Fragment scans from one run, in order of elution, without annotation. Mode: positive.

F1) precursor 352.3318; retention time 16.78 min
227.198 100
280.132 79
336.194 74
143.119 69
196.073 69
224.853 56
155.102 46
165.909 46
235.866 46
130.043 45

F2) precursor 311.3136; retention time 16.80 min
256.261 100
257.266 28
164.870 26
254.868 25
183.859 24
168.861 23
169.863 22
209.855 22
195.954 21
214.869 21

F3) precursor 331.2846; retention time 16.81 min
270.276 100
246.860 77
246.823 71
213.861 63
268.262 63
215.021 58
149.946 57
245.872 56
218.864 55
284.291 52

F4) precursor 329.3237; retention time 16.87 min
285.275 100
245.800 70
248.859 69
254.866 66
325.294 65
282.276 64
262.807 53
270.279 47
255.864 43
174.987 42

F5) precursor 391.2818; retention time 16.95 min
149.018 100
311.166 22
129.049 13
150.022 12
329.178 11
167.029 10
336.174 7
211.141 7
335.838 7
168.032 6

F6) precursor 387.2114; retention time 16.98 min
149.018 100
167.029 30
310.158 16
211.138 15
196.905 13
212.923 12
129.048 10
303.831 10
242.823 10
259.188 10

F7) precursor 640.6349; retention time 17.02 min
640.633 100
605.430 19
311.310 15
329.322 15
606.432 14
507.321 11
330.327 7
312.315 6
371.317 5
508.318 5

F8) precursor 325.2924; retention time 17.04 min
279.091 100
174.987 82
325.294 45
285.278 45
242.798 37
225.839 33
148.930 30
270.277 25
286.285 23
284.292 23

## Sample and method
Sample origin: Aspergillus nidulans
Mass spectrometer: impact II
Sample: medium: AF6; method: Bruker impact II; strain: FGSC A4
Project: Aspergillus nidulans FGSC A4 in different media
Tags: Aspergillus nidulans FGSC A4, Aspergillus
MassIVE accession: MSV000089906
